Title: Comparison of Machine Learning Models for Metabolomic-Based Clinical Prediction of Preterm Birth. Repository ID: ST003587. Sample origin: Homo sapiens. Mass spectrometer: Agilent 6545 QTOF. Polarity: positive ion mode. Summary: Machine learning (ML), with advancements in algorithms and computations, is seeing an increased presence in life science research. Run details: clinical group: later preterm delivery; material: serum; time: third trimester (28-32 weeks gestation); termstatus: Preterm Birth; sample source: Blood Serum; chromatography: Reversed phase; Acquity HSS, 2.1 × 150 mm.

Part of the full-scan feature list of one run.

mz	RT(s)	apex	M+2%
263.080	171	4.7e2	-
218.174	171	4.5e2	-
207.088	172	3.0e3	-
182.079	172	1.0e3	-
221.089	172	5.5e2	-
224.090	172	1.2e3	-
215.089	172	1.1e3	-
131.070	172	4.4e2	-
140.041	172	4.4e2	-
123.092	172	9.3e2	-
217.087	172	7.2e2	-
152.107	172	5.3e2	-
211.094	173	2.2e3	-
130.065	173	6.1e2	-
84.959	173	2.1e3	-
120.044	173	7.0e2	-
167.068	173	2.7e3	-
122.964	173	8.9e2	-
342.154	174	7.1e2	-
244.154	174	1.7e3	-
171.582	174	6.5e2	-
69.994	174	5.1e2	-
437.310	174	4.9e2	-
247.104	175	4.4e2	-
302.147	175	1.1e3	-
198.074	175	4.5e2	-
555.276	176	6.0e2	-
102.091	176	2.6e3	-
243.083	176	2.3e3	-
209.078	176	1.2e3	-
194.079	176	9.0e2	-
305.065	176	6.9e2	-
164.068	176	2.1e3	-
107.541	177	6.4e2	-
122.097	177	4.8e2	-
117.039	177	1.7e3	-
279.074	177	1.6e3	-
126.091	177	6.0e2	-
219.053	177	2.0e3	-
181.047	177	1.7e3	-
87.028	177	6.6e2	-
133.051	177	5.2e2	-
155.068	178	6.9e2	-
116.070	178	2.3e3	-
61.007	178	1.3e3	-
273.094	178	1.2e3	-
104.008	178	7.6e2	-
108.080	178	7.3e2	-
220.117	178	4.9e2	-
125.107	179	2.3e3	-
212.128	179	8.5e2	-
242.100	179	6.9e2	-
395.177	179	6.0e2	-
228.120	179	1.8e3	-
176.068	179	7.4e2	-
259.114	179	5.0e2	-
231.084	180	2.0e3	-
437.311	180	1.4e3	-
195.063	180	5.1e2	-
180.063	181	1.4e3	-
121.521	181	6.0e2	-
143.070	181	4.5e2	-
245.099	181	2.7e3	-
147.031	181	1.4e3	-
101.949	181	1.3e3	-
207.024	181	5.7e2	-
214.143	181	5.7e2	-
111.044	181	5.3e2	-
289.125	181	8.4e2	-
211.143	181	6.0e2	-
305.119	181	4.5e2	-
218.138	182	6.8e2	-
339.190	182	5.6e2	-
231.120	182	2.6e3	-
226.104	182	1.7e3	-
173.078	182	1.3e3	-
249.159	182	5.4e2	-
192.063	183	1.0e3	-
167.013	183	4.8e2	-
146.118	183	4.5e2	-
238.106	183	1.4e3	-
210.074	183	4.6e2	-
248.148	183	4.5e2	-
170.081	184	1.1e3	-
257.149	184	1.0e3	-
167.067	184	2.1e3	-
254.099	184	7.0e2	-
257.099	184	2.2e3	-
176.073	184	2.1e3	-
156.037	184	1.5e3	-
279.131	184	1.4e3	-
107.966	184	9.0e2	-
451.104	184	8.9e2	-
225.036	184	8.1e2	-
293.146	184	7.7e2	-
192.099	184	5.6e2	-
159.026	184	5.3e2	-
229.068	185	2.8e3	-
110.013	185	2.2e3	-
288.031	185	1.1e3	-
190.047	185	7.8e2	-
337.172	185	7.5e2	-
203.054	185	7.1e2	-
90.976	185	6.5e2	-
320.164	185	6.1e2	-
227.052	185	5.4e2	-
465.245	185	5.0e2	-
572.340	185	4.9e2	-
311.065	185	4.8e2	-
506.245	185	4.4e2	-
265.024	185	1.0e3	-
339.027	185	7.4e2	-
138.513	185	5.8e2	-
276.142	185	5.2e2	-
200.045	185	4.9e2	-
348.188	185	4.4e2	-
376.232	185	1.9e3	-
239.088	185	1.1e3	-
201.073	186	2.7e3	-
144.102	186	7.4e2	-
165.052	186	4.6e2	-
169.097	186	7.8e2	-
259.115	186	8.9e2	-
244.190	187	5.3e2	-
110.060	187	6.4e2	-
263.080	188	1.2e3	-
155.065	188	7.3e2	-
109.041	188	6.1e2	-
129.554	188	5.4e2	-
144.081	188	5.1e2	-
224.089	189	1.7e3	-
107.541	189	1.2e3	-
124.076	189	5.5e2	-
133.051	189	8.1e2	-
243.083	189	3.2e3	-
87.028	189	1.1e3	-
224.127	189	6.3e2	-
205.046	189	4.4e2	-
236.044	190	4.7e2	-
225.122	190	7.2e2	-
332.205	190	2.1e3	-
149.057	190	5.6e2	-
263.136	190	5.4e2	-
207.024	191	1.4e3	-
242.100	191	6.6e2	-
178.122	191	6.1e2	-
193.083	192	1.3e3	-
176.128	192	6.9e2	-
152.107	192	4.4e2	-
146.118	192	8.8e2	-
168.101	192	5.3e2	-
100.112	192	5.0e2	-
255.133	192	5.3e2	-
380.253	193	7.2e2	-
186.956	193	6.6e2	-
208.094	194	2.9e3	-
142.976	194	9.7e2	-
266.099	194	6.2e2	-
115.076	194	5.3e2	-
214.143	195	1.7e3	-
143.070	195	1.5e3	-
165.052	195	9.9e2	-
111.525	195	4.4e2	-
237.083	195	1.4e3	-
183.099	195	5.8e2	-
276.143	196	3.0e3	-
140.107	196	3.0e3	-
249.064	196	5.0e2	-
102.033	196	4.8e2	-
257.099	196	3.0e3	-
491.655	196	2.8e3	-
472.682	196	1.6e3	-
221.091	196	7.4e2	-
175.034	196	5.6e2	-
153.052	196	5.3e2	-
113.541	196	4.6e2	-
966.338	196	1.4e3	-
220.146	196	1.3e3	-
944.356	196	1.1e3	-
335.156	196	8.1e2	-
165.111	196	6.9e2	-
499.641	196	5.2e2	-
222.144	196	4.6e2	-
283.164	197	1.0e3	-
164.068	197	1.0e3	-
185.114	197	1.6e3	-
189.075	197	9.2e2	-
244.128	197	5.0e2	-
243.119	198	8.2e2	-
302.128	198	5.9e2	-
250.105	198	2.1e3	-
222.112	198	6.1e2	-
209.078	198	3.2e3	-
309.180	198	8.1e2	-
191.092	199	1.3e3	-
194.079	199	9.6e2	-
184.132	199	6.5e2	-
152.107	199	5.9e2	-
192.099	200	6.4e2	-
187.077	200	6.4e2	-
197.128	200	5.2e2	-
195.074	200	2.1e3	-
205.094	200	5.7e2	-
180.101	200	5.5e2	-
268.116	200	3.1e3	-
225.073	200	2.3e3	-
323.156	201	2.8e3	-
199.058	201	1.7e3	-
582.298	201	1.7e3	-
98.976	201	6.1e2	-
111.080	201	6.0e2	-
212.096	201	4.8e2	-
273.130	201	4.4e2	-
542.293	201	3.2e3	-
264.039	201	7.2e2	-
124.042	201	7.1e2	-
196.095	201	7.0e2	-
104.518	201	4.7e2	-
367.149	201	2.4e3	-
145.086	201	1.8e3	-
167.997	201	1.7e3	-
167.067	201	1.2e3	-
351.151	201	1.1e3	-
363.131	201	1.0e3	-
103.528	201	8.7e2	-
293.089	201	8.4e2	-
228.124	201	8.4e2	-
57.069	201	7.9e2	-
124.007	201	6.9e2	-
173.066	201	6.9e2	-
242.069	201	6.6e2	-
105.015	201	5.5e2	-
269.030	201	5.2e2	-
201.043	201	4.8e2	-
324.141	201	4.6e2	-
432.209	202	2.2e3	-
277.115	202	1.5e3	-
109.064	202	1.2e3	-
110.011	202	8.7e2	-
139.073	202	6.1e2	-
289.124	202	6.0e2	-
129.038	202	5.0e2	-
219.017	202	4.8e2	-
269.119	202	4.5e2	-
89.531	202	4.3e2	-
171.099	202	1.3e3	-
267.130	202	1.2e3	-
275.084	202	1.1e3	-
334.173	202	9.2e2	-
215.089	202	2.3e3	-
260.149	202	1.9e3	-
367.182	202	1.8e3	-
202.107	202	1.3e3	-
163.034	202	1.0e3	-
170.082	202	6.6e2	-
241.068	202	4.9e2	-
203.024	202	4.5e2	-
425.188	203	1.9e3	-
184.097	203	1.8e3	-
211.144	203	9.5e2	-
521.333	203	8.7e2	-
120.531	203	5.9e2	-
395.178	203	7.8e2	-
334.138	203	6.2e2	-
120.081	203	8.6e2	-
228.130	203	7.2e2	-
437.311	203	5.7e2	-
202.047	203	5.4e2	-
265.115	203	4.4e2	-
321.141	204	2.4e3	-
299.159	204	1.3e3	-
409.193	204	7.2e2	-
316.162	204	6.5e2	-
223.108	204	2.9e3	-
225.121	204	1.9e3	-
156.102	204	4.7e2	-
267.169	204	9.3e2	-
358.183	204	5.0e2	-
239.147	205	1.6e3	-
139.051	205	1.4e3	-
323.100	205	7.1e2	-
294.145	205	6.8e2	-
287.109	205	1.0e3	-
102.092	205	7.5e2	-
133.050	205	4.9e2	-
253.154	205	4.6e2	-
144.102	205	1.0e3	-
87.028	205	7.9e2	-
73.065	205	5.9e2	-
219.054	206	1.6e3	-
223.144	206	1.2e3	-
548.379	206	6.0e2	-
107.541	206	5.7e2	-
259.048	206	5.3e2	-
126.091	206	5.0e2	-
569.291	206	2.4e3	-
111.044	206	2.3e3	-
173.018	206	2.0e3	-
205.044	206	8.6e2	-
285.149	206	7.7e2	-
104.518	206	7.2e2	-
151.037	206	7.1e2	-
208.028	206	5.0e2	-
167.002	206	1.9e3	-
180.064	206	5.6e2	-
117.102	207	1.7e3	-
346.173	207	7.8e2	-
294.149	207	5.5e2	-
478.251	207	3.2e3	-
203.054	207	2.3e3	-
241.154	207	1.0e3	-
276.118	207	5.0e2	-
200.128	207	2.8e3	-
267.133	207	1.2e3	-
323.156	207	1.2e3	-
693.365	207	6.7e2	-
142.065	208	1.4e3	-
406.193	208	8.3e2	-
142.539	208	6.1e2	-
243.045	208	5.6e2	-
130.065	208	2.7e3	-
275.109	208	2.4e3	-
143.072	208	2.4e3	-
249.060	208	2.1e3	-
302.147	208	1.6e3	-
379.183	208	1.4e3	-
160.076	208	1.4e3	-
117.058	208	1.3e3	-
289.049	208	9.9e2	-
115.054	208	8.5e2	-
91.054	208	8.2e2	-
447.133	208	7.8e2	-
431.167	208	5.7e2	-
420.209	208	5.5e2	-
651.221	208	5.1e2	-
462.220	208	4.6e2	-
270.095	208	1.1e3	-
335.090	208	7.4e2	-
306.038	208	6.4e2	-
446.240	208	6.2e2	-
122.026	208	5.8e2	-
531.277	208	5.5e2	-
480.229	208	5.2e2	-
431.225	209	2.3e3	-
635.324	209	8.3e2	-
217.068	209	7.4e2	-
250.105	209	5.2e2	-
301.125	209	3.1e3	-
617.314	209	1.2e3	-
238.106	209	1.1e3	-
256.115	209	7.7e2	-
208.102	209	5.2e2	-
515.282	209	1.9e3	-
237.109	209	8.1e2	-
235.105	209	5.8e2	-
161.065	210	1.2e3	-
464.235	210	1.2e3	-
200.091	210	9.1e2	-
114.092	210	3.0e3	-
289.125	210	1.7e3	-
197.128	210	1.1e3	-
136.073	210	1.0e3	-
283.174	210	4.6e2	-
321.149	211	7.0e2	-
299.113	211	6.1e2	-
297.093	211	6.0e2	-
185.115	211	2.1e3	-
172.052	211	1.1e3	-
269.099	211	1.0e3	-
373.191	211	9.4e2	-
240.122	211	5.2e2	-
237.159	212	3.0e3	-
281.112	212	1.5e3	-
258.187	212	8.6e2	-
177.050	212	5.8e2	-
284.160	212	4.4e2	-
233.063	212	2.6e3	-
193.084	212	2.6e3	-
102.091	212	1.2e3	-
173.108	212	1.0e3	-
255.132	212	5.6e2	-
445.241	212	3.3e3	-
189.123	212	2.1e3	-
397.304	212	1.9e3	-
115.075	212	8.2e2	-
309.179	212	5.0e2	-
258.108	212	5.0e2	-
96.080	212	4.5e2	-
295.115	213	4.4e2	-
255.083	213	4.4e2	-
374.202	213	4.4e2	-
167.067	213	1.3e3	-
253.153	213	9.4e2	-
388.183	213	5.9e2	-
224.591	213	5.4e2	-
271.115	213	2.1e3	-
337.172	213	1.5e3	-
320.165	213	6.1e2	-
325.125	213	5.8e2	-
283.166	213	5.5e2	-
